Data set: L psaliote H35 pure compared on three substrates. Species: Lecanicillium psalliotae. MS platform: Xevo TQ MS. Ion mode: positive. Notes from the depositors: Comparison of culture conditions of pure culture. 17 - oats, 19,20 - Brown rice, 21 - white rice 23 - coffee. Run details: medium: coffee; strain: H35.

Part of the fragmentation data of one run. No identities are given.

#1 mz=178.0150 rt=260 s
(139.0542 | 33)
(140.0484 | 100)
(151.0527 | 35)
(152.0598 | 52)
(153.0701 | 66)
(165.0604 | 32)
(165.0729 | 32)
(166.0770 | 30)
(176.0623 | 48)

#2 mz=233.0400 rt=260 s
(173.0730 | 35)
(189.0690 | 46)
(190.0771 | 34)
(191.0721 | 59)
(195.0867 | 45)
(205.0972 | 43)
(205.1070 | 35)
(206.0773 | 34)
(206.1115 | 68)
(207.0854 | 52)
(207.1154 | 67)
(208.1185 | 38)
(215.0782 | 50)
(216.0800 | 59)
(217.0907 | 60)
(218.0714 | 79)
(219.0788 | 100)
(220.0916 | 40)

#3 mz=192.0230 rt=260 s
(110.0695 | 9)
(138.0653 | 65)
(139.0673 | 5)
(145.0653 | 6)
(150.0471 | 15)
(151.0547 | 100)
(152.0555 | 18)
(153.0565 | 5)
(155.1254 | 4)
(163.0729 | 6)
(164.0517 | 4)
(165.0690 | 24)
(166.0663 | 5)
(166.0844 | 4)
(167.0877 | 10)
(178.0757 | 19)
(179.0811 | 4)
(190.0768 | 13)

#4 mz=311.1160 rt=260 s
(147.0433 | 35)
(251.0911 | 28)
(251.1410 | 52)
(252.1026 | 74)
(254.1197 | 35)
(265.1089 | 36)
(268.0968 | 56)
(269.1224 | 29)
(270.0942 | 43)
(275.1399 | 31)
(283.0986 | 37)
(292.0988 | 55)
(293.1523 | 100)
(294.1156 | 51)
(295.1179 | 34)
(296.0945 | 29)
(296.1282 | 51)
(297.0999 | 38)

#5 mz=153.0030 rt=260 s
(129.0681 | 100)

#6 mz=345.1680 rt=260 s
(143.0856 | 21)
(145.0653 | 42)
(211.1090 | 19)
(237.1247 | 19)
(249.1644 | 20)
(267.1736 | 48)
(277.1561 | 28)
(288.1483 | 100)
(289.1508 | 33)
(295.1644 | 19)
(295.1803 | 21)
(301.1873 | 24)
(302.1084 | 19)
(326.1383 | 36)
(327.1957 | 36)
(328.1195 | 20)
(330.1035 | 21)
(345.1649 | 89)

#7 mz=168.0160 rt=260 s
(116.0527 | 8)
(127.0529 | 71)
(128.0569 | 19)
(139.0524 | 13)
(140.0449 | 11)
(140.0590 | 13)
(141.0688 | 100)
(142.0590 | 10)
(143.0729 | 12)
(144.0830 | 10)
(145.0620 | 16)
(151.0542 | 11)
(152.0641 | 19)
(153.0673 | 13)
(154.0698 | 11)
(155.0777 | 15)
(157.0613 | 7)
(166.0690 | 30)

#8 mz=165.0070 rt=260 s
(115.0565 | 45)
(127.0547 | 100)
(139.0571 | 55)
(141.0650 | 66)
(152.0626 | 56)

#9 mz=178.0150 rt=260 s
(139.0536 | 38)
(140.0479 | 100)
(141.0726 | 17)
(151.0558 | 20)
(151.0972 | 17)
(152.0521 | 13)
(152.0623 | 37)
(153.0730 | 26)
(154.0663 | 18)
(160.0344 | 26)
(162.0544 | 18)
(165.0674 | 23)
(166.0797 | 28)
(176.0614 | 29)

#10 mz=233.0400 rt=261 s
(138.0671 | 23)
(165.0677 | 27)
(179.0884 | 22)
(191.0808 | 100)
(195.0924 | 38)
(205.0692 | 30)
(205.0972 | 58)
(206.0850 | 25)
(206.1019 | 38)
(207.0796 | 26)
(207.1165 | 89)
(215.0710 | 43)
(216.0636 | 53)
(216.0915 | 31)
(217.1003 | 51)
(218.0749 | 75)
(219.0782 | 68)
(233.0399 | 24)

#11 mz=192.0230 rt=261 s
(110.0694 | 8)
(138.0656 | 100)
(139.0632 | 4)
(150.0469 | 9)
(151.0540 | 88)
(151.0869 | 4)
(152.0557 | 34)
(163.0977 | 3)
(165.0681 | 23)
(165.0833 | 4)
(166.0678 | 5)
(167.0854 | 11)
(168.0831 | 4)
(169.0663 | 6)
(178.0766 | 10)
(189.0686 | 7)
(190.0769 | 15)
(190.1673 | 5)

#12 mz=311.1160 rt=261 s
(213.0889 | 74)
(252.1011 | 60)
(253.0937 | 57)
(254.0790 | 46)
(254.1150 | 47)
(267.1188 | 55)
(268.0952 | 100)
(269.1166 | 72)
(281.0677 | 82)
(282.1111 | 99)
(283.0983 | 64)
(294.0803 | 84)
(294.1013 | 49)
(294.1159 | 100)
(295.0993 | 61)
(295.1273 | 49)
(296.0885 | 61)
(296.1283 | 87)

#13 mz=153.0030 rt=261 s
(114.0450 | 46)
(127.0556 | 100)
(129.0664 | 68)
(151.0539 | 65)
(151.1585 | 50)

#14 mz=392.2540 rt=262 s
(96.0451 | 100)
(113.0936 | 9)
(257.1066 | 9)
(279.2315 | 19)
(345.1240 | 11)
(346.1440 | 9)
(348.1257 | 11)
(350.1478 | 10)
(351.1448 | 10)
(374.0955 | 8)
(374.1454 | 15)
(374.1753 | 11)
(374.2672 | 12)
(375.1671 | 14)
(376.1223 | 13)
(376.1440 | 10)
(377.0897 | 9)
(377.1463 | 15)

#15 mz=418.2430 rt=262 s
(208.1343 | 6)
(280.1297 | 15)
(340.2298 | 12)
(358.2372 | 100)
(359.2395 | 25)
(376.1554 | 6)
(376.2488 | 84)
(377.2487 | 22)
(378.1133 | 6)
(390.1353 | 9)
(400.1529 | 6)
(400.2412 | 6)
(401.1542 | 13)
(402.1360 | 8)
(402.1728 | 6)
(403.1268 | 9)
(403.1608 | 8)
(404.1140 | 12)

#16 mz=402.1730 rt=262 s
(190.0838 | 37)
(246.1486 | 100)
(247.1508 | 15)
(252.1008 | 23)
(291.1733 | 9)
(342.1321 | 9)
(360.1112 | 12)
(374.2114 | 8)
(376.1175 | 9)
(384.1315 | 14)
(384.1827 | 12)
(385.1142 | 11)
(385.1519 | 15)
(386.1479 | 10)
(386.1746 | 10)
(387.1335 | 13)
(387.1802 | 10)
(388.1180 | 11)

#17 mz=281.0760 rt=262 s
(212.0744 | 33)
(225.0936 | 26)
(235.0777 | 27)
(240.0983 | 28)
(241.1310 | 25)
(242.0818 | 32)
(252.0997 | 32)
(253.0845 | 31)
(253.1339 | 29)
(254.0884 | 40)
(254.1189 | 49)
(255.0916 | 30)
(255.1491 | 34)
(263.0789 | 46)
(265.0870 | 44)
(266.0797 | 36)
(267.0746 | 41)
(281.0731 | 100)

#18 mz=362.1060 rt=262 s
(252.0672 | 33)
(252.0994 | 54)
(256.1026 | 36)
(317.1290 | 30)
(318.1177 | 30)
(319.1399 | 51)
(320.0993 | 35)
(320.1286 | 37)
(321.1279 | 28)
(323.1039 | 42)
(323.1312 | 34)
(334.1059 | 38)
(344.1002 | 30)
(344.1453 | 39)
(344.1680 | 41)
(346.1055 | 100)
(347.1131 | 90)
(348.1160 | 63)

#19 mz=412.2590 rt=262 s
(338.1418 | 42)
(352.1348 | 41)
(355.1375 | 40)
(366.1677 | 47)
(369.1483 | 45)
(370.1228 | 39)
(371.1287 | 77)
(372.1406 | 56)
(393.1485 | 50)
(394.1291 | 100)
(394.1619 | 64)
(395.1523 | 100)
(396.1403 | 59)
(396.1693 | 51)
(396.2010 | 39)
(397.1182 | 83)
(397.1490 | 72)

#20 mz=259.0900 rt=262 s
(158.0691 | 58)
(199.0771 | 58)
(204.1023 | 71)
(215.0726 | 65)
(215.0872 | 66)
(215.1028 | 68)
(230.0869 | 68)
(231.0687 | 58)
(233.0998 | 60)
(240.0638 | 58)
(240.0763 | 54)
(240.1001 | 73)
(241.0770 | 65)
(242.0465 | 67)
(242.0799 | 67)
(243.0679 | 100)
(244.0945 | 74)
(247.0680 | 59)

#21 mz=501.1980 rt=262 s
(366.2401 | 6)
(454.1701 | 4)
(458.1625 | 6)
(470.1502 | 4)
(475.1945 | 4)
(482.1432 | 7)
(482.1995 | 6)
(483.1881 | 5)
(483.2268 | 5)
(484.1434 | 4)
(484.1934 | 4)
(484.2188 | 4)
(485.1595 | 4)
(485.2068 | 5)
(486.1515 | 4)
(486.1790 | 6)
(486.2190 | 4)
(501.2014 | 100)

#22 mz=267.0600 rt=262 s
(178.0504 | 46)
(193.0731 | 98)
(211.0832 | 36)
(225.0921 | 44)
(226.0857 | 84)
(229.0977 | 30)
(238.0919 | 43)
(239.1195 | 49)
(240.0978 | 42)
(240.1456 | 28)
(241.0822 | 39)
(242.1233 | 29)
(250.0880 | 42)
(251.0564 | 29)
(252.0654 | 47)
(252.0909 | 37)
(253.1070 | 33)
(267.0605 | 100)

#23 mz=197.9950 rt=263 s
(142.0721 | 54)
(154.0655 | 42)
(155.0652 | 32)
(155.0849 | 31)
(157.0581 | 35)
(158.0759 | 45)
(170.0611 | 42)
(170.0803 | 43)
(170.1003 | 57)
(171.0869 | 81)
(171.1039 | 100)
(172.0793 | 56)
(174.0930 | 42)
(182.0652 | 63)
(182.0980 | 55)
(183.0919 | 45)
(185.0537 | 53)
(196.0768 | 85)

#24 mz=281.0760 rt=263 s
(210.0907 | 60)
(228.1035 | 41)
(237.0802 | 41)
(238.0922 | 54)
(240.0555 | 45)
(240.0715 | 100)
(241.0932 | 60)
(242.0770 | 46)
(252.0688 | 50)
(252.0986 | 89)
(254.0811 | 70)
(254.1137 | 84)
(256.0974 | 85)
(262.0846 | 46)
(263.1040 | 64)
(264.1042 | 58)
(265.0900 | 91)
(267.0827 | 41)

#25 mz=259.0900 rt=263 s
(198.0830 | 55)
(202.0847 | 55)
(216.0662 | 43)
(216.1005 | 74)
(217.0822 | 42)
(218.0902 | 91)
(230.0826 | 100)
(230.1172 | 44)
(231.0628 | 44)
(232.0984 | 39)
(240.0620 | 48)
(240.0961 | 41)
(241.1063 | 47)
(242.0509 | 40)
(242.0774 | 43)
(243.0874 | 79)
(243.1160 | 72)
(245.1084 | 52)

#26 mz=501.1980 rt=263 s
(237.1602 | 5)
(298.0960 | 5)
(313.1565 | 4)
(366.2411 | 5)
(419.1761 | 6)
(444.1233 | 4)
(459.0966 | 6)
(459.1990 | 7)
(460.1537 | 5)
(482.1820 | 8)
(483.1851 | 9)
(483.2139 | 5)
(484.1619 | 12)
(484.2261 | 10)
(485.1597 | 12)
(486.1471 | 6)
(486.1863 | 8)
(501.2006 | 100)

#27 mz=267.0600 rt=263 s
(193.0713 | 46)
(225.0730 | 46)
(226.0858 | 46)
(228.0975 | 53)
(238.0850 | 100)
(239.0776 | 40)
(239.1127 | 67)
(240.0620 | 99)
(240.1057 | 43)
(241.0777 | 68)
(241.0930 | 42)
(242.0967 | 40)
(250.0465 | 40)
(250.0843 | 58)
(251.0649 | 40)
(251.0847 | 44)
(252.0641 | 61)
(252.1011 | 82)

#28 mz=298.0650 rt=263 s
(240.0647 | 72)
(242.0806 | 28)
(253.1919 | 65)
(254.0807 | 24)
(255.0921 | 28)
(255.1225 | 24)
(256.1011 | 38)
(256.1324 | 28)
(269.0850 | 22)
(269.1260 | 23)
(270.1163 | 21)
(280.0981 | 85)
(280.1348 | 22)
(281.0951 | 42)
(282.0783 | 100)
(282.1116 | 33)
(283.0665 | 27)
(284.0879 | 23)

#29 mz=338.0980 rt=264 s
(269.0566 | 14)
(280.1018 | 15)
(284.0866 | 20)
(294.1420 | 15)
(296.1266 | 17)
(297.0798 | 14)
(297.1170 | 15)
(310.1071 | 19)
(311.1364 | 15)
(320.0877 | 29)
(320.1292 | 16)
(321.1067 | 15)
(322.1006 | 19)
(322.1366 | 15)
(323.1090 | 19)
(323.1414 | 16)
(324.1289 | 15)
(338.0995 | 100)

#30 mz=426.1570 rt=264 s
(296.1052 | 52)
(319.1520 | 54)
(350.1360 | 80)
(380.1434 | 68)
(382.1487 | 97)
(383.2085 | 71)
(384.1462 | 60)
(384.2343 | 59)
(398.1670 | 70)
(400.1621 | 63)
(407.1579 | 86)
(408.1528 | 97)
(409.1394 | 67)
(409.1877 | 78)
(410.1783 | 96)
(411.1158 | 60)
(411.1494 | 100)
(412.1433 | 54)

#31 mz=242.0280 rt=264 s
(185.0904 | 44)
(198.0730 | 66)
(199.0816 | 59)
(200.0702 | 86)
(203.0677 | 68)
(203.0865 | 76)
(213.0754 | 51)
(213.0944 | 80)
(214.0870 | 100)
(215.0832 | 54)
(216.0999 | 75)
(224.0717 | 93)
(225.0874 | 49)
(226.0491 | 51)
(226.0811 | 100)
(226.1017 | 58)
(228.0913 | 70)
(229.0734 | 69)

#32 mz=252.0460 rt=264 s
(184.0769 | 48)
(196.0773 | 85)
(197.0555 | 43)
(209.0591 | 45)
(209.0741 | 54)
(210.0907 | 65)
(211.0816 | 41)
(224.1065 | 78)
(225.0887 | 62)
(225.1074 | 78)
(226.0838 | 100)
(226.1223 | 45)
(227.1081 | 51)
(236.0727 | 69)
(237.1005 | 56)
(238.0885 | 73)
(238.1097 | 48)
(240.0870 | 43)

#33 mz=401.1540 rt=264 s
(190.0880 | 20)
(246.1519 | 15)
(291.1727 | 12)
(354.1670 | 11)
(358.1492 | 16)
(359.1941 | 15)
(372.1265 | 12)
(382.1395 | 13)
(382.2381 | 11)
(383.1445 | 11)
(383.1856 | 11)
(384.1313 | 23)
(384.1894 | 15)
(385.1762 | 13)
(386.1487 | 12)
(401.1580 | 100)

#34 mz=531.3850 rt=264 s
(372.2904 | 13)
(373.2900 | 3)
(374.1936 | 1)
(414.1808 | 1)
(489.1599 | 1)
(503.1861 | 1)
(504.2357 | 1)
(512.1630 | 1)
(513.1732 | 1)
(513.2098 | 1)
(514.2250 | 2)
(515.1672 | 1)
(515.2101 | 1)
(516.1931 | 1)
(516.2260 | 1)
(516.2657 | 1)
(517.1935 | 1)
(531.3789 | 100)

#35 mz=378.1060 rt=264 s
(308.0956 | 31)
(317.1044 | 27)
(319.1022 | 36)
(321.1163 | 30)
(335.1041 | 26)
(335.1350 | 69)
(336.1249 | 38)
(349.1572 | 27)
(350.1819 | 29)
(351.1313 | 29)
(359.1062 | 39)
(360.1176 | 54)
(361.1150 | 28)
(362.0973 | 56)
(362.1376 | 100)
(362.1840 | 29)
(363.1412 | 47)
(364.1157 | 39)

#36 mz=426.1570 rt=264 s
(292.1653 | 90)
(310.1202 | 89)
(338.1097 | 56)
(340.1266 | 56)
(381.1697 | 67)
(384.1372 | 70)
(384.1724 | 100)
(398.2014 | 75)
(399.1715 | 58)
(400.1605 | 52)
(407.1302 | 69)
(407.1641 | 77)
(408.1442 | 97)
(408.1733 | 79)
(409.1735 | 75)
(410.1393 | 61)
(410.1709 | 82)
(412.1498 | 59)

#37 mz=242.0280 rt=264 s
(171.0583 | 39)
(195.0759 | 43)
(200.0784 | 45)
(202.0826 | 93)
(212.0771 | 46)
(213.0563 | 39)
(213.0783 | 67)
(213.1042 | 41)
(214.0925 | 57)
(214.1243 | 47)
(216.1019 | 100)
(218.0898 | 62)
(224.0780 | 41)
(226.0541 | 41)
(226.0894 | 72)
(227.0875 | 55)
(227.1134 | 51)
(228.0817 | 62)

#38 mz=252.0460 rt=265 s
(181.0756 | 35)
(183.0635 | 36)
(195.0836 | 34)
(207.0864 | 38)
(208.0695 | 37)
(209.0880 | 34)
(210.0885 | 72)
(212.0647 | 44)
(213.0639 | 51)
(223.0874 | 77)
(224.1107 | 58)
(225.0842 | 52)
(225.1042 | 42)
(226.0860 | 100)
(227.0742 | 41)
(235.0844 | 52)
(237.0679 | 68)
(238.0842 | 75)

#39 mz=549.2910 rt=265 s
(189.0730 | 44)
(374.2225 | 38)
(402.2221 | 46)
(438.1329 | 39)
(467.1754 | 61)
(481.0910 | 41)
(490.2259 | 52)
(491.1867 | 42)
(507.2139 | 53)
(530.2059 | 100)
(531.1535 | 42)
(531.2107 | 51)
(532.1764 | 97)
(532.2020 | 56)
(533.1841 | 41)
(533.2187 | 91)
(534.1889 | 74)
(535.1659 | 39)

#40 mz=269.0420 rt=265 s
(199.0878 | 52)
(200.0679 | 54)
(214.0895 | 50)
(225.0834 | 52)
(226.0878 | 84)
(227.0675 | 64)
(227.0819 | 89)
(240.1053 | 53)
(241.0974 | 75)
(244.0652 | 75)
(251.0799 | 78)
(251.1166 | 56)
(252.0992 | 83)
(253.0619 | 55)
(253.1030 | 74)
(254.0805 | 100)
(254.1184 | 51)
(255.0792 | 76)

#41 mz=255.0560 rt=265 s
(199.0753 | 39)
(213.0981 | 77)
(214.0846 | 48)
(215.0763 | 36)
(226.0832 | 65)
(226.1176 | 45)
(227.0726 | 37)
(227.1152 | 100)
(228.0833 | 45)
(228.1041 | 63)
(229.0908 | 78)
(229.1053 | 37)
(238.0832 | 34)
(239.0788 | 48)
(239.1090 | 56)
(240.0652 | 37)
(240.0907 | 44)
(244.1195 | 92)

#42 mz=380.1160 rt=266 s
(252.0592 | 8)
(270.0794 | 18)
(272.0935 | 9)
(320.0937 | 13)
(320.1283 | 8)
(324.1247 | 10)
(334.1502 | 10)
(335.1374 | 15)
(337.1429 | 10)
(361.1117 | 8)
(362.1055 | 28)
(362.1377 | 13)
(363.0920 | 8)
(363.1345 | 14)
(364.1075 | 9)
(365.1356 | 10)
(365.1569 | 9)
(380.1127 | 100)

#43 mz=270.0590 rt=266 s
(213.0739 | 45)
(213.0941 | 47)
(214.1200 | 41)
(225.0730 | 55)
(228.0786 | 51)
(228.1052 | 62)
(229.0761 | 43)
(230.1140 | 51)
(241.0960 | 85)
(242.0764 | 85)
(242.1185 | 43)
(251.0783 | 100)
(252.0635 | 59)
(252.1017 | 69)
(253.0583 | 43)
(253.1008 | 42)
(254.0805 | 61)
(255.0772 | 47)

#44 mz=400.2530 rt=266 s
(191.0799 | 65)
(196.0746 | 24)
(315.0772 | 24)
(339.1392 | 27)
(344.1259 | 31)
(344.2189 | 100)
(345.2317 | 27)
(354.1518 | 31)
(381.1246 | 24)
(382.1684 | 31)
(383.1282 | 29)
(384.1181 | 41)
(385.1180 | 30)
(386.1339 | 24)

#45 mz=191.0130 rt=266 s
(111.0908 | 5)
(123.0546 | 9)
(138.0664 | 41)
(147.0699 | 3)
(150.0442 | 10)
(151.0540 | 100)
(152.0565 | 15)
(152.9828 | 6)
(165.0704 | 10)
(166.0650 | 4)
(166.1096 | 6)
(169.0666 | 8)
(176.0423 | 6)
(176.0695 | 3)
(178.0532 | 4)
(178.0771 | 9)
(189.0697 | 9)

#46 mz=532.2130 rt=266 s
(255.1403 | 24)
(367.1297 | 27)
(408.1464 | 23)
(443.1639 | 23)
(472.1778 | 37)
(486.2066 | 27)
(487.1761 | 25)
(488.1923 | 29)
(513.2275 | 32)
(514.1573 | 31)
(514.1962 | 100)
(515.1908 | 64)
(515.2591 | 33)
(516.1890 | 39)
(516.2128 | 29)
(516.2478 | 32)
(517.1631 | 25)
(517.2389 | 35)

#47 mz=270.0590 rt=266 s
(198.0930 | 50)
(208.0804 | 46)
(224.0677 | 48)
(227.0729 | 69)
(227.0891 | 42)
(228.1009 | 88)
(231.1165 | 54)
(242.0812 | 56)
(242.1214 | 57)
(252.0609 | 55)
(252.0745 | 51)
(252.1013 | 100)
(253.0966 | 38)
(254.0778 | 67)
(254.1201 | 58)
(255.0613 | 39)
(255.0890 | 61)
(256.1035 | 44)

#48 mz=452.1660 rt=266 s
(270.1069 | 8)
(282.0961 | 8)
(352.1263 | 8)
(353.1670 | 81)
(354.1647 | 8)
(373.1379 | 11)
(409.1808 | 9)
(411.1439 | 8)
(423.1533 | 11)
(434.1231 | 10)
(434.1732 | 19)
(434.1994 | 10)
(435.1487 | 14)
(435.1817 | 16)
(436.1426 | 10)
(436.1685 | 10)
(437.1604 | 15)
(452.1658 | 100)

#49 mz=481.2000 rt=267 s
(434.2592 | 98)
(434.2790 | 100)
(435.2710 | 69)
(438.1611 | 15)
(438.1862 | 19)
(451.2279 | 20)
(453.1955 | 15)
(455.2063 | 23)
(462.1581 | 51)
(462.2072 | 22)
(463.1924 | 28)
(464.1667 | 23)
(464.1973 | 35)
(464.2479 | 16)
(465.1298 | 25)
(465.1894 | 30)
(466.1506 | 20)
(466.1801 | 21)

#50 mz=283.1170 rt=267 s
(214.0866 | 59)
(237.1308 | 56)
(238.0828 | 48)
(240.1004 | 56)
(241.1019 | 56)
(243.0831 | 60)
(256.0924 | 69)
(256.1347 | 53)
(264.1012 | 58)
(265.1589 | 100)
(266.0794 | 62)
(266.1116 | 76)
(266.1605 | 64)
(267.0738 | 57)
(267.1189 | 46)
(268.0488 | 67)
(268.0755 | 48)
(269.0736 | 64)

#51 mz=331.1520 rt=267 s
(152.0787 | 25)
(201.0923 | 26)
(260.1078 | 28)
(267.1768 | 27)
(287.1307 | 25)
(291.0951 | 25)
(295.1656 | 39)
(298.1299 | 24)
(306.1110 | 24)
(312.0872 | 93)
(312.1235 | 38)
(313.0931 | 27)
(313.1581 | 37)
(313.1833 | 68)
(314.1253 | 58)
(315.1324 | 30)
(316.1059 | 40)
(331.1492 | 100)

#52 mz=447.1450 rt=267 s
(130.0674 | 61)
(145.0281 | 41)
(163.0413 | 57)
(196.0753 | 33)
(268.0971 | 76)
(285.1237 | 37)
(359.1334 | 51)
(376.1173 | 36)
(401.1533 | 39)
(404.1499 | 38)
(404.1772 | 34)
(428.1631 | 40)
(429.1301 | 56)
(429.1569 | 34)
(430.1319 | 34)
(430.1693 | 100)
(431.1051 | 40)
(433.1795 | 36)

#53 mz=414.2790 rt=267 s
(273.1292 | 29)
(284.1042 | 30)
(298.1094 | 27)
(368.1886 | 28)
(370.1597 | 43)
(370.1986 | 33)
(372.1855 | 33)
(374.1570 | 46)
(396.1355 | 27)
(396.1578 | 27)
(396.2125 | 89)
(397.1295 | 28)
(397.1692 | 31)
(399.1371 | 36)
(399.1902 | 42)
(400.1575 | 39)
(414.2804 | 100)

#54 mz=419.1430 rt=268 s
(163.1242 | 36)
(332.0927 | 40)
(348.1042 | 32)
(359.1527 | 46)
(361.1519 | 40)
(373.1401 | 46)
(375.1603 | 33)
(376.1609 | 67)
(377.1906 | 36)
(400.1835 | 31)
(401.1252 | 51)
(401.1582 | 54)
(402.1347 | 75)
(402.1623 | 38)
(402.1870 | 35)
(404.1454 | 100)
(404.2126 | 33)
(405.1511 | 34)

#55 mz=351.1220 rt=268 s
(275.0785 | 43)
(293.0892 | 59)
(294.1129 | 45)
(306.1132 | 36)
(307.1499 | 36)
(308.1242 | 44)
(312.1935 | 98)
(323.0958 | 36)
(324.1267 | 40)
(332.0919 | 49)
(332.1285 | 44)
(334.1105 | 51)
(334.1453 | 55)
(335.0874 | 39)
(335.1152 | 39)
(335.1401 | 33)
(336.1249 | 100)
(336.1600 | 34)

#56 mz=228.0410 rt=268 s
(171.0728 | 31)
(173.0660 | 48)
(182.0802 | 59)
(186.0630 | 34)
(188.0641 | 100)
(199.0628 | 48)
(199.0787 | 56)
(200.0596 | 45)
(200.0762 | 34)
(200.1046 | 90)
(201.0567 | 49)
(201.0801 | 64)
(201.1029 | 47)
(202.0817 | 42)
(210.0932 | 59)
(211.0783 | 35)
(212.0738 | 50)
(228.0439 | 36)

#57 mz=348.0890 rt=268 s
(279.0811 | 51)
(303.1707 | 64)
(304.1242 | 63)
(306.1089 | 79)
(308.1263 | 66)
(309.1138 | 71)
(319.1031 | 66)
(320.1266 | 54)
(321.0983 | 48)
(322.1375 | 71)
(330.1216 | 69)
(331.1213 | 88)
(332.0854 | 48)
(332.1298 | 100)
(333.1135 | 74)
(333.1315 | 80)
(334.0979 | 60)
(334.1165 | 90)

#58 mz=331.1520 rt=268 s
(110.0622 | 51)
(181.0957 | 36)
(223.1440 | 100)
(247.0747 | 31)
(256.0526 | 32)
(260.0982 | 37)
(273.1212 | 44)
(285.1130 | 30)
(286.1346 | 34)
(287.1366 | 39)
(287.1518 | 47)
(289.1329 | 60)
(312.1294 | 71)
(313.1476 | 30)
(314.1324 | 51)
(315.1187 | 52)
(316.0951 | 54)
(319.1166 | 52)

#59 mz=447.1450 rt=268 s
(110.0589 | 23)
(243.1092 | 20)
(340.1299 | 100)
(341.1301 | 22)
(343.1049 | 14)
(403.1654 | 18)
(404.1359 | 19)
(414.1431 | 15)
(421.1784 | 16)
(428.1225 | 14)
(429.1252 | 17)
(429.1790 | 23)
(430.1337 | 30)
(430.1645 | 21)
(431.1506 | 26)
(431.1987 | 21)
(432.1501 | 15)
(433.1892 | 13)

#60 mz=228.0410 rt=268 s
(153.0647 | 48)
(185.0829 | 36)
(186.0817 | 36)
(187.0908 | 40)
(187.1097 | 36)
(188.0627 | 100)
(189.0566 | 39)
(199.0756 | 43)
(199.0911 | 44)
(200.0702 | 87)
(200.1074 | 48)
(201.0528 | 40)
(201.0968 | 42)
(203.0873 | 63)
(210.0919 | 49)
(212.0616 | 40)
(213.0753 | 67)
(214.0545 | 40)

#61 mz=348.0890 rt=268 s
(172.0721 | 37)
(223.1093 | 40)
(234.1058 | 33)
(289.0863 | 32)
(292.1005 | 39)
(305.1261 | 59)
(306.0999 | 70)
(306.1180 | 56)
(308.1273 | 40)
(321.1578 | 33)
(322.1070 | 49)
(330.1071 | 35)
(330.1458 | 36)
(332.0865 | 54)
(332.1387 | 79)
(333.0984 | 32)
(334.1347 | 47)
(348.0878 | 100)

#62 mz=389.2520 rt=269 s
(174.1148 | 70)
(244.1914 | 38)
(245.1985 | 100)
(281.0962 | 29)
(318.1827 | 30)
(328.1550 | 34)
(344.1352 | 31)
(346.1002 | 35)
(346.1541 | 52)
(348.1139 | 31)
(349.1398 | 67)
(350.1430 | 33)
(371.1340 | 49)
(372.1169 | 37)
(372.1499 | 32)
(373.1070 | 34)
(373.1528 | 40)
(374.1250 | 81)

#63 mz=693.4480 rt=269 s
(217.1256 | 65)
(490.2171 | 54)
(504.2000 | 67)
(516.1678 | 86)
(632.2173 | 56)
(647.2667 | 80)
(647.3142 | 64)
(648.2452 | 65)
(649.2869 | 62)
(650.2458 | 92)
(657.3840 | 95)
(675.2553 | 98)
(675.3141 | 60)
(675.3600 | 72)
(675.3969 | 53)
(677.2612 | 100)
(678.2441 | 66)
(678.3215 | 89)

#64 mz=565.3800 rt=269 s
(372.2874 | 100)
(373.2956 | 16)
(375.1700 | 16)
(407.2821 | 17)
(505.1506 | 17)
(506.1798 | 19)
(520.2267 | 22)
(521.2258 | 18)
(522.2156 | 18)
(536.2431 | 23)
(546.1797 | 24)
(546.2339 | 16)
(547.1946 | 19)
(548.1602 | 27)
(548.1899 | 24)
(548.2238 | 29)
(549.1985 | 36)
(550.2224 | 23)

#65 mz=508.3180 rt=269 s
(91.0523 | 41)
(96.0454 | 49)
(223.0733 | 42)
(391.1194 | 44)
(394.1346 | 51)
(415.1841 | 43)
(448.1678 | 70)
(465.2076 | 43)
(478.1917 | 42)
(489.1560 | 100)
(489.1885 | 51)
(490.1580 | 62)
(490.1823 | 76)
(490.2214 | 55)
(491.2298 | 48)
(492.1634 | 57)
(492.1942 | 79)
(493.1833 | 85)

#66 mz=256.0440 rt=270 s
(146.0593 | 24)
(174.0543 | 33)
(177.0374 | 19)
(181.1071 | 25)
(214.0849 | 100)
(216.0409 | 20)
(216.1024 | 31)
(227.0780 | 39)
(228.0817 | 21)
(228.1004 | 62)
(229.0803 | 46)
(230.1064 | 26)
(238.0859 | 35)
(240.0640 | 24)
(240.0982 | 21)
(241.0688 | 36)
(242.0476 | 21)
(242.0981 | 31)

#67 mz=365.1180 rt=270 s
(157.0969 | 17)
(246.0853 | 38)
(257.1282 | 100)
(320.1246 | 23)
(321.1215 | 19)
(322.1074 | 25)
(322.1492 | 32)
(324.1302 | 25)
(337.1534 | 31)
(346.1385 | 20)
(347.1444 | 24)
(348.0937 | 17)
(348.1344 | 18)
(349.1071 | 20)
(349.1455 | 20)
(350.1119 | 17)
(350.1382 | 30)
(351.1291 | 21)

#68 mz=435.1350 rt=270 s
(274.1079 | 36)
(374.1371 | 49)
(376.1511 | 48)
(390.1396 | 39)
(392.1439 | 36)
(393.1695 | 43)
(395.1485 | 48)
(406.1663 | 40)
(416.1600 | 51)
(417.1514 | 80)
(417.1832 | 39)
(418.1257 | 78)
(418.1664 | 66)
(419.1624 | 100)
(419.1844 | 36)
(419.2070 | 47)
(420.1417 | 45)
(420.1846 | 83)

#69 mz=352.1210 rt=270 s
(241.1019 | 3)
(306.1108 | 4)
(308.1277 | 4)
(309.1014 | 3)
(309.1500 | 3)
(310.1158 | 3)
(310.1352 | 3)
(312.1194 | 5)
(324.1558 | 3)
(333.0807 | 5)
(334.1043 | 9)
(334.1511 | 4)
(335.1087 | 5)
(336.1243 | 6)
(336.1524 | 3)
(337.1389 | 3)
(338.1228 | 4)
(352.1187 | 100)

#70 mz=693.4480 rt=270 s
(231.0861 | 58)
(411.1864 | 65)
(435.2269 | 75)
(491.2297 | 50)
(501.1605 | 100)
(520.3359 | 58)
(608.2170 | 48)
(624.2321 | 70)
(630.1983 | 49)
(661.3436 | 55)
(674.2213 | 55)
(675.2622 | 63)
(675.3840 | 49)
(676.1632 | 49)
(676.2409 | 61)
(677.2140 | 64)
(677.2610 | 64)
(678.2277 | 55)

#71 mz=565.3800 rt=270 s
(187.8477 | 26)
(372.2894 | 43)
(390.1449 | 28)
(466.1555 | 38)
(506.1668 | 26)
(519.2451 | 47)
(536.1589 | 30)
(537.2454 | 30)
(546.2114 | 42)
(547.2131 | 90)
(548.1994 | 100)
(548.2462 | 38)
(549.1674 | 46)
(549.1965 | 42)
(549.2316 | 51)
(550.1701 | 40)
(551.2049 | 38)
(551.2390 | 35)

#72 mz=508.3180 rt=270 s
(96.0442 | 7)
(259.0329 | 8)
(426.1485 | 10)
(448.1646 | 8)
(463.2344 | 10)
(465.2044 | 10)
(469.1861 | 8)
(479.1488 | 8)
(480.1763 | 7)
(489.1577 | 10)
(489.1946 | 7)
(489.2246 | 15)
(490.1556 | 12)
(491.1473 | 11)
(491.2623 | 15)
(492.1851 | 20)
(493.1741 | 11)
(508.3243 | 100)

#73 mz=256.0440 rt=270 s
(187.0648 | 39)
(201.1117 | 37)
(212.0681 | 42)
(213.0767 | 30)
(214.0505 | 29)
(214.0866 | 100)
(215.0724 | 38)
(216.0614 | 36)
(216.1045 | 58)
(227.0818 | 32)
(227.1004 | 29)
(228.1040 | 38)
(228.1303 | 51)
(229.0798 | 33)
(238.0833 | 34)
(240.0624 | 34)
(240.0995 | 45)
(242.1012 | 67)

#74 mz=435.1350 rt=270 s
(138.0546 | 36)
(274.1098 | 31)
(293.1349 | 31)
(376.1325 | 47)
(378.1935 | 30)
(392.1423 | 34)
(392.1881 | 44)
(393.1504 | 39)
(394.1682 | 38)
(403.1521 | 42)
(416.1465 | 89)
(417.1849 | 49)
(418.1246 | 54)
(418.1591 | 100)
(419.1196 | 31)
(419.1557 | 100)
(420.1410 | 73)
(420.1716 | 50)
